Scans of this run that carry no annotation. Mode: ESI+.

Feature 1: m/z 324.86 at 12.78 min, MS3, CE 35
m/z & RelativeIntensity \\
163.0456 & 1.00 \\
215.9781 & 0.44 \\
279.1393 & 0.30 \\

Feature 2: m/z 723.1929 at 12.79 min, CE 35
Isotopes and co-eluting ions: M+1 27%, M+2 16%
m/z & RelativeIntensity \\
303.2302 & 0.03 \\
381.1148 & 1.00 \\
469.9467 & 0.02 \\
520.0276 & 0.03 \\
523.9062 & 0.04 \\
543.2139 & 0.02 \\
563.7771 & 0.03 \\
602.7401 & 0.02 \\
624.2369 & 0.05 \\
625.1184 & 0.17 \\
686.9933 & 0.04 \\
706.1627 & 0.03 \\

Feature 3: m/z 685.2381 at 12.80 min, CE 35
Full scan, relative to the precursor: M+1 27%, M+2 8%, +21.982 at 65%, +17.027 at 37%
m/z & RelativeIntensity \\
325.0311 & 0.25 \\
342.8837 & 0.82 \\
429.0884 & 0.05 \\
433.3065 & 0.07 \\
450.4445 & 0.05 \\
463.0717 & 0.27 \\
463.7698 & 0.12 \\
478.9788 & 0.12 \\
486.8870 & 0.23 \\
504.8515 & 0.53 \\
586.2644 & 0.06 \\
586.9874 & 0.05 \\
621.8621 & 0.06 \\
636.1124 & 0.16 \\
648.9127 & 0.24 \\
666.0945 & 0.23 \\
667.0462 & 1.00 \\
675.5131 & 0.10 \\

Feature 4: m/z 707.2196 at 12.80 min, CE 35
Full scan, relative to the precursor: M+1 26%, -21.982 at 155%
m/z & RelativeIntensity \\
365.1856 & 1.00 \\

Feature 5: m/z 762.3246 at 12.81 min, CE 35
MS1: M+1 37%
m/z & RelativeIntensity \\
368.2875 & 0.09 \\
377.1811 & 0.03 \\
487.4960 & 0.05 \\
496.2491 & 0.23 \\
505.2894 & 0.12 \\
514.2994 & 0.06 \\
562.3599 & 0.03 \\
579.3237 & 0.13 \\
580.3507 & 0.05 \\
597.3579 & 0.79 \\
598.3924 & 0.05 \\
615.3837 & 0.27 \\
708.1848 & 0.06 \\
709.1790 & 0.07 \\
726.4024 & 1.00 \\
727.3802 & 0.08 \\
744.3708 & 0.63 \\
745.3956 & 0.06 \\

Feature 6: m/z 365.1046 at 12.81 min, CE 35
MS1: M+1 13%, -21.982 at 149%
m/z & RelativeIntensity \\
185.0990 & 0.04 \\
203.1225 & 0.13 \\
245.1408 & 0.05 \\
275.0924 & 0.02 \\
305.1116 & 1.00 \\
306.1381 & 0.05 \\
335.1771 & 0.05 \\
347.1985 & 0.86 \\

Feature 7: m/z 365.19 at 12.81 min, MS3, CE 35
m/z & RelativeIntensity \\
185.1972 & 0.08 \\
203.1030 & 0.12 \\
275.1133 & 0.07 \\
305.2321 & 1.00 \\
334.9016 & 0.04 \\
347.2312 & 0.89 \\

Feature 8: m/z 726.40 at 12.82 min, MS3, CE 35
m/z & RelativeIntensity \\
341.3048 & 0.07 \\
342.1348 & 0.10 \\
368.3641 & 0.07 \\
469.8557 & 0.07 \\
561.3087 & 0.06 \\
579.5476 & 0.05 \\
664.2617 & 0.02 \\
665.3357 & 0.04 \\
680.5225 & 0.04 \\
691.3356 & 0.02 \\
692.3500 & 0.04 \\
709.3182 & 1.00 \\

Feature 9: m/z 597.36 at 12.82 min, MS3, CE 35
m/z & RelativeIntensity \\
230.0565 & 0.07 \\
239.0246 & 0.02 \\
323.1596 & 0.04 \\
340.4903 & 0.08 \\
341.1961 & 0.22 \\
351.3513 & 0.05 \\
358.4406 & 0.05 \\
368.2346 & 0.17 \\
451.4708 & 0.04 \\
496.4639 & 0.04 \\
519.2676 & 0.03 \\
538.0635 & 0.02 \\
545.1904 & 0.09 \\
546.3445 & 0.05 \\
562.2947 & 0.05 \\
563.4279 & 0.21 \\
579.6140 & 0.25 \\
580.4301 & 1.00 \\

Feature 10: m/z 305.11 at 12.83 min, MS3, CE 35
m/z & RelativeIntensity \\
184.8951 & 0.07 \\
245.1573 & 1.00 \\
275.1556 & 0.05 \\
287.1426 & 0.04 \\

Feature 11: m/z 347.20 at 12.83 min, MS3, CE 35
m/z & RelativeIntensity \\
143.3648 & 0.19 \\
184.9725 & 0.39 \\
202.9617 & 0.24 \\
258.9967 & 0.28 \\
287.0748 & 0.54 \\
288.3394 & 0.24 \\
311.5171 & 0.10 \\
317.0008 & 1.00 \\
329.3242 & 0.24 \\

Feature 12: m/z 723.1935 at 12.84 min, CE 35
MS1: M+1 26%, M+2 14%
m/z & RelativeIntensity \\
381.2584 & 1.00 \\
471.1656 & 0.07 \\
476.4609 & 0.04 \\
508.9712 & 0.19 \\
560.2953 & 0.04 \\
577.5219 & 0.09 \\
604.6490 & 0.07 \\
664.0850 & 0.10 \\
705.8830 & 0.06 \\

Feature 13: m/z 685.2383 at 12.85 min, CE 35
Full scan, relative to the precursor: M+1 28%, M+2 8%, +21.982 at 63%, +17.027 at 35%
m/z & RelativeIntensity \\
324.9558 & 0.30 \\
342.9099 & 0.62 \\
344.2957 & 0.04 \\
463.1494 & 0.18 \\
464.0429 & 0.14 \\
479.2607 & 0.04 \\
486.8735 & 0.20 \\
504.9535 & 0.14 \\
513.7661 & 0.02 \\
519.5195 & 0.02 \\
527.2732 & 0.06 \\
625.6117 & 0.09 \\
628.8927 & 0.05 \\
639.1736 & 0.02 \\
648.9301 & 0.11 \\
666.7542 & 1.00 \\
667.4617 & 0.04 \\
671.4429 & 0.11 \\

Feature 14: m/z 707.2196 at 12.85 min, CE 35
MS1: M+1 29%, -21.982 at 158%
m/z & RelativeIntensity \\
365.1700 & 1.00 \\

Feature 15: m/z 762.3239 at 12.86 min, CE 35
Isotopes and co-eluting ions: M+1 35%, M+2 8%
m/z & RelativeIntensity \\
240.1295 & 0.04 \\
359.2656 & 0.06 \\
368.2257 & 0.07 \\
377.2233 & 0.03 \\
487.2871 & 0.05 \\
496.1724 & 0.35 \\
505.2761 & 0.09 \\
514.2204 & 0.09 \\
533.3651 & 0.03 \\
579.4468 & 0.14 \\
580.4277 & 0.03 \\
597.3849 & 0.81 \\
615.4189 & 0.20 \\
708.3166 & 0.06 \\
709.3637 & 0.08 \\
726.4175 & 1.00 \\
727.5051 & 0.08 \\
744.4444 & 0.56 \\

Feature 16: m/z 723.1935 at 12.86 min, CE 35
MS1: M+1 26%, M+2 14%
m/z & RelativeIntensity \\
222.7634 & 0.13 \\
381.0956 & 1.00 \\
382.1688 & 0.20 \\
470.2906 & 0.34 \\
479.0372 & 0.21 \\
504.0314 & 0.12 \\
586.2321 & 0.27 \\
618.7083 & 0.32 \\
685.6204 & 0.11 \\
687.7093 & 0.68 \\
688.7725 & 0.09 \\

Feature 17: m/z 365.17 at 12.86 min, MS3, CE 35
m/z & RelativeIntensity \\
184.9331 & 0.05 \\
203.1902 & 0.16 \\
244.9436 & 0.06 \\
305.2071 & 0.96 \\
347.2095 & 1.00 \\

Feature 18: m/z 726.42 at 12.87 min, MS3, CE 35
m/z & RelativeIntensity \\
341.2134 & 0.14 \\
342.2789 & 0.03 \\
359.2468 & 0.11 \\
425.1886 & 0.03 \\
452.3811 & 0.05 \\
453.2341 & 0.04 \\
461.4923 & 0.03 \\
469.5587 & 0.10 \\
470.3581 & 0.09 \\
561.5182 & 0.09 \\
579.5256 & 0.07 \\
644.9808 & 0.03 \\
665.7576 & 0.03 \\
681.1519 & 0.04 \\
691.5317 & 0.08 \\
692.5217 & 0.03 \\
708.0560 & 0.21 \\
709.3249 & 1.00 \\

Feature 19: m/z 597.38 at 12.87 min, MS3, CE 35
m/z & RelativeIntensity \\
213.1111 & 0.13 \\
229.8494 & 0.02 \\
305.9163 & 0.03 \\
323.4017 & 0.02 \\
324.3536 & 0.09 \\
340.3657 & 0.06 \\
341.1426 & 0.12 \\
358.3070 & 0.04 \\
368.3651 & 0.04 \\
452.2613 & 0.03 \\
479.1436 & 0.07 \\
519.6248 & 0.02 \\
563.3985 & 0.12 \\
579.7935 & 0.28 \\
580.4490 & 1.00 \\
581.3989 & 0.03 \\

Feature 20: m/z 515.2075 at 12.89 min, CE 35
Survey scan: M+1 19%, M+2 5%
m/z & RelativeIntensity \\
173.0061 & 1.00 \\
497.2458 & 0.03 \\
507.1199 & 0.03 \\

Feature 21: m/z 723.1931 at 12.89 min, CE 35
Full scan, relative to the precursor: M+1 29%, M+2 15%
m/z & RelativeIntensity \\
380.5612 & 1.00 \\

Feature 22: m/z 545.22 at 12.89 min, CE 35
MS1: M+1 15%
m/z & RelativeIntensity \\
184.8879 & 0.04 \\
203.1384 & 1.00 \\
364.7941 & 0.02 \\
424.9896 & 0.02 \\

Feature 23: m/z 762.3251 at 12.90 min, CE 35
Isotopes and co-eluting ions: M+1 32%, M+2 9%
m/z & RelativeIntensity \\
257.2139 & 0.03 \\
368.1559 & 0.08 \\
479.1588 & 0.04 \\
487.2355 & 0.04 \\
496.2466 & 0.28 \\
505.4134 & 0.09 \\
514.4472 & 0.04 \\
579.2793 & 0.11 \\
580.4362 & 0.04 \\
597.3408 & 1.00 \\
598.1257 & 0.06 \\
615.4747 & 0.30 \\
708.3914 & 0.08 \\
709.3796 & 0.08 \\
726.4150 & 1.00 \\
727.3714 & 0.06 \\
744.3382 & 0.86 \\
745.4489 & 0.15 \\

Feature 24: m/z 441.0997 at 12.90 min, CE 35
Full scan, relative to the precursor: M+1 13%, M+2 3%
m/z & RelativeIntensity \\
144.0423 & 0.02 \\
203.2406 & 0.11 \\
206.8957 & 0.04 \\
218.9653 & 0.04 \\
219.9048 & 0.02 \\
306.9039 & 0.03 \\
325.1239 & 0.07 \\
328.7882 & 0.13 \\
343.0035 & 1.00 \\
350.6918 & 0.04 \\
365.3955 & 0.12 \\
387.1104 & 0.07 \\
395.1920 & 0.24 \\
403.1765 & 0.03 \\
423.0534 & 0.10 \\

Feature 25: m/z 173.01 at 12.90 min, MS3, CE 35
m/z & RelativeIntensity \\
115.9375 & 1.00 \\
127.0827 & 0.28 \\
154.9045 & 0.27 \\

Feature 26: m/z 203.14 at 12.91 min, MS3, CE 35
m/z & RelativeIntensity \\
115.9338 & 0.49 \\
157.0378 & 0.03 \\
185.0694 & 1.00 \\

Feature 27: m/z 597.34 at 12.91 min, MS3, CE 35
m/z & RelativeIntensity \\
194.9958 & 0.03 \\
212.3399 & 0.06 \\
213.2134 & 0.07 \\
230.0421 & 0.08 \\
239.9240 & 0.04 \\
306.1747 & 0.04 \\
324.0513 & 0.04 \\
339.9624 & 0.04 \\
341.2175 & 0.09 \\
368.0416 & 0.21 \\
462.4016 & 0.03 \\
496.3353 & 0.03 \\
527.9849 & 0.04 \\
545.0608 & 0.08 \\
562.4586 & 0.07 \\
563.4393 & 0.06 \\
579.2198 & 0.08 \\
580.2510 & 1.00 \\

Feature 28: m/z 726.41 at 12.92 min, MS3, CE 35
m/z & RelativeIntensity \\
225.2257 & 0.05 \\
301.8072 & 0.04 \\
341.2733 & 0.03 \\
342.0527 & 0.05 \\
359.3543 & 0.10 \\
452.3459 & 0.13 \\
453.4489 & 0.05 \\
460.4231 & 0.09 \\
470.2399 & 0.22 \\
562.5591 & 0.14 \\
579.1794 & 0.04 \\
597.1491 & 0.06 \\
598.0519 & 0.10 \\
605.8593 & 0.05 \\
674.5002 & 0.05 \\
692.4006 & 0.22 \\
708.1043 & 0.04 \\
709.3825 & 1.00 \\

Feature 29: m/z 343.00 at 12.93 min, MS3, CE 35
m/z & RelativeIntensity \\
324.8231 & 1.00 \\

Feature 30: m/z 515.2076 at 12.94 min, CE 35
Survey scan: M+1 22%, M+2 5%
m/z & RelativeIntensity \\
173.0460 & 1.00 \\

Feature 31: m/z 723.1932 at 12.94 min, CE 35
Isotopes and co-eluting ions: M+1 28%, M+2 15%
m/z & RelativeIntensity \\
381.1685 & 1.00 \\
382.1266 & 0.37 \\
502.9838 & 0.05 \\
521.1761 & 0.02 \\
544.4203 & 0.03 \\
552.2172 & 0.11 \\
553.2016 & 0.13 \\
561.5533 & 0.02 \\
604.4896 & 0.12 \\
626.1282 & 0.05 \\
700.0310 & 0.12 \\
705.3102 & 0.08 \\

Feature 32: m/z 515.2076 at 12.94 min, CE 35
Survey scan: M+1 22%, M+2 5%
m/z & RelativeIntensity \\
172.9803 & 1.00 \\
174.0201 & 0.54 \\
290.1895 & 0.02 \\
343.9897 & 0.04 \\
345.0995 & 0.03 \\
407.7183 & 0.02 \\
442.2342 & 0.09 \\
451.2936 & 0.07 \\
456.1927 & 0.03 \\
496.0424 & 0.03 \\
498.1684 & 0.09 \\
499.1830 & 0.08 \\
506.4235 & 0.06 \\
507.4558 & 0.15 \\

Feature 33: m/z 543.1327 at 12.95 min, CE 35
m/z & RelativeIntensity \\
173.1606 & 0.06 \\
185.2143 & 0.07 \\
203.0495 & 1.00 \\
356.9764 & 0.02 \\
399.7358 & 0.03 \\
434.7059 & 0.06 \\

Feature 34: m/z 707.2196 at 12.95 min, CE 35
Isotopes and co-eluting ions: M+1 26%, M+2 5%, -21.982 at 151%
m/z & RelativeIntensity \\
365.1534 & 1.00 \\
366.2426 & 0.43 \\

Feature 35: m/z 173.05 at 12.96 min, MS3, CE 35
m/z & RelativeIntensity \\
116.0172 & 1.00 \\
127.0187 & 0.30 \\
154.9333 & 0.19 \\

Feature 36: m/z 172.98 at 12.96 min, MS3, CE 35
m/z & RelativeIntensity \\
69.7648 & 0.06 \\
115.9783 & 1.00 \\
126.9998 & 0.26 \\
154.9544 & 0.31 \\

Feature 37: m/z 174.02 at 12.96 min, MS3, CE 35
m/z & RelativeIntensity \\
70.0387 & 0.05 \\
116.0330 & 0.48 \\
117.0295 & 1.00 \\
128.0358 & 0.18 \\
155.9312 & 0.40 \\

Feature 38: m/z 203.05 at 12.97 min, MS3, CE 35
m/z & RelativeIntensity \\
115.9962 & 0.51 \\
156.9571 & 0.05 \\
167.8405 & 0.08 \\
185.0950 & 1.00 \\

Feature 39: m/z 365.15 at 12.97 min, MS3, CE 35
m/z & RelativeIntensity \\
203.1500 & 0.04 \\
275.1936 & 0.03 \\
305.1896 & 1.00 \\
305.9201 & 0.03 \\
347.2130 & 0.63 \\
348.2516 & 0.23 \\

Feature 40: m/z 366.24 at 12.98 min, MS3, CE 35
m/z & RelativeIntensity \\
204.2139 & 0.19 \\
306.2271 & 1.00 \\
312.5292 & 0.09 \\
348.2300 & 0.92 \\

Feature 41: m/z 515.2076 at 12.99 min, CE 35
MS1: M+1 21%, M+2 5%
m/z & RelativeIntensity \\
173.0702 & 1.00 \\
497.2370 & 0.02 \\
506.5327 & 0.03 \\

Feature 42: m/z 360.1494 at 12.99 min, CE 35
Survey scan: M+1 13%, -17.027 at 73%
m/z & RelativeIntensity \\
144.1421 & 0.06 \\
162.8321 & 0.04 \\
180.8606 & 0.05 \\
270.1283 & 0.04 \\
270.9058 & 0.03 \\
325.0342 & 0.17 \\
342.9403 & 1.00 \\
352.0915 & 0.04 \\

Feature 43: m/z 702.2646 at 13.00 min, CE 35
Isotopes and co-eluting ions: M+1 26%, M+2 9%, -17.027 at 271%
m/z & RelativeIntensity \\
343.2771 & 0.42 \\
437.1786 & 0.34 \\
479.3105 & 0.21 \\
521.1047 & 0.26 \\
529.4717 & 0.33 \\
530.2814 & 0.70 \\
547.1918 & 0.24 \\
604.3228 & 1.00 \\
622.0166 & 0.57 \\
642.0025 & 0.16 \\
666.4991 & 0.65 \\
684.4485 & 0.18 \\

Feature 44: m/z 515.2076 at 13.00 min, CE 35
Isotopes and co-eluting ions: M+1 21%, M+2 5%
m/z & RelativeIntensity \\
173.0412 & 1.00 \\
174.0349 & 0.63 \\
316.0753 & 0.04 \\
354.7349 & 0.02 \\
378.2463 & 0.03 \\
396.0758 & 0.04 \\
425.1262 & 0.06 \\
441.9799 & 0.08 \\
450.8900 & 0.06 \\
455.9525 & 0.05 \\
491.5058 & 0.05 \\
498.1076 & 0.15 \\
506.3410 & 0.22 \\
507.4310 & 0.09 \\

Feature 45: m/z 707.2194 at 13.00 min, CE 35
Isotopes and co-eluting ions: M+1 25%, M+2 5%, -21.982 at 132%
m/z & RelativeIntensity \\
365.1629 & 1.00 \\
366.2506 & 0.44 \\
465.3940 & 0.02 \\

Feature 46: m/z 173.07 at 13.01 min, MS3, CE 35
m/z & RelativeIntensity \\
70.0082 & 0.02 \\
116.0022 & 1.00 \\
127.0126 & 0.32 \\
155.0209 & 0.29 \\

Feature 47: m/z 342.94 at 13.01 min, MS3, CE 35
m/z & RelativeIntensity \\
162.8186 & 0.44 \\
324.2370 & 0.22 \\
325.0274 & 1.00 \\

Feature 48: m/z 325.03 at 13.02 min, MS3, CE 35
m/z & RelativeIntensity \\
163.0064 & 0.40 \\
307.1501 & 1.00 \\

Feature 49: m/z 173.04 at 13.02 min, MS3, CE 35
m/z & RelativeIntensity \\
88.3217 & 0.03 \\
115.9610 & 1.00 \\
127.0110 & 0.54 \\
154.7545 & 0.16 \\

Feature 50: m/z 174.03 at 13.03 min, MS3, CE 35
m/z & RelativeIntensity \\
116.0222 & 0.26 \\
116.9652 & 1.00 \\
127.1869 & 0.03 \\
128.0741 & 0.15 \\
156.1475 & 0.21 \\

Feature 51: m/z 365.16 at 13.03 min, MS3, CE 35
m/z & RelativeIntensity \\
185.1494 & 0.12 \\
195.7565 & 0.02 \\
204.1006 & 0.06 \\
236.3745 & 0.03 \\
245.0797 & 0.13 \\
305.1327 & 1.00 \\
306.3848 & 0.25 \\
347.1602 & 0.73 \\

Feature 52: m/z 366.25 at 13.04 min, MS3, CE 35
m/z & RelativeIntensity \\
185.2498 & 0.06 \\
203.9526 & 0.27 \\
246.0698 & 0.10 \\
305.1478 & 0.24 \\
306.1824 & 1.00 \\
348.3007 & 0.54 \\

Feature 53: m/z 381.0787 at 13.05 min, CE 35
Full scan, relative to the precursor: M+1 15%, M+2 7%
m/z & RelativeIntensity \\
203.7941 & 0.03 \\
290.2917 & 0.16 \\
291.2334 & 0.39 \\
321.0489 & 0.07 \\
322.2681 & 0.09 \\
333.1256 & 0.05 \\
343.0879 & 0.05 \\
352.9594 & 0.04 \\
363.1712 & 1.00 \\
369.3387 & 0.16 \\
371.8383 & 0.21 \\

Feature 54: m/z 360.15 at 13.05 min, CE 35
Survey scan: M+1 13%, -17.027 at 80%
m/z & RelativeIntensity \\
162.9711 & 0.04 \\
180.7976 & 0.04 \\
223.0331 & 0.06 \\
228.0951 & 0.09 \\
270.1532 & 0.39 \\
281.1274 & 0.03 \\
281.9960 & 0.02 \\
289.1462 & 0.04 \\
294.1801 & 0.08 \\
306.1189 & 0.02 \\
306.8407 & 0.14 \\
324.2672 & 0.20 \\
324.9752 & 0.28 \\
342.2273 & 0.22 \\
343.0088 & 1.00 \\
351.0678 & 0.13 \\
351.8619 & 0.08 \\

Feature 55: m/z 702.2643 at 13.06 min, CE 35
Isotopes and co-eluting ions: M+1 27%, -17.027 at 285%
m/z & RelativeIntensity \\
251.2006 & 0.04 \\
360.3447 & 1.00 \\
419.4709 & 0.09 \\
556.5167 & 0.10 \\
582.1064 & 0.09 \\
667.1733 & 0.07 \\
693.3531 & 0.45 \\

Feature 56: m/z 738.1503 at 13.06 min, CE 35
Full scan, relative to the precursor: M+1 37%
m/z & RelativeIntensity \\
318.8751 & 0.03 \\
335.8867 & 0.04 \\
336.8847 & 0.04 \\
396.0989 & 0.19 \\
431.1413 & 0.04 \\
438.1846 & 0.17 \\
456.1379 & 1.00 \\
546.1194 & 0.03 \\
550.3459 & 0.05 \\
557.8434 & 0.04 \\
568.2214 & 0.05 \\
618.1069 & 0.14 \\
618.9676 & 0.13 \\
640.1136 & 0.05 \\
648.0131 & 0.04 \\
678.7807 & 0.18 \\
719.0573 & 0.09 \\
720.2707 & 0.20 \\

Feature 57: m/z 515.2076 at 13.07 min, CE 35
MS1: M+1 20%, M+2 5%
m/z & RelativeIntensity \\
154.8441 & 0.02 \\
172.9759 & 1.00 \\
174.0912 & 0.73 \\
271.2806 & 0.04 \\
344.1972 & 0.03 \\
354.1271 & 0.03 \\
367.4259 & 0.04 \\
396.1631 & 0.03 \\
399.0447 & 0.04 \\
408.3281 & 0.02 \\
442.0533 & 0.03 \\
497.5414 & 0.19 \\
498.2498 & 0.04 \\
499.4728 & 0.16 \\
506.3369 & 0.07 \\
507.1965 & 0.19 \\

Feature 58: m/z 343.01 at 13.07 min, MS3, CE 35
m/z & RelativeIntensity \\
162.7356 & 0.12 \\
222.9666 & 0.03 \\
282.3431 & 0.02 \\
324.1932 & 0.03 \\
325.1427 & 1.00 \\
326.2413 & 0.06 \\
334.4924 & 0.16 \\

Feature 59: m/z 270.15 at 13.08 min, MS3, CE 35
m/z & RelativeIntensity \\
192.8732 & 0.16 \\
223.9470 & 0.27 \\
253.1129 & 1.00 \\
261.2686 & 0.12 \\

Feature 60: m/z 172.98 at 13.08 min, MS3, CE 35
m/z & RelativeIntensity \\
115.9781 & 1.00 \\
126.8075 & 0.59 \\
154.7375 & 0.44 \\
156.0123 & 0.03 \\

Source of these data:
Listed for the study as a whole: food metagenome, blank sample
Instrument: LTQ-FT (Thermo Fisher Scientific)
Sample: food: Yogurt; organism: food metagenome
Dataset: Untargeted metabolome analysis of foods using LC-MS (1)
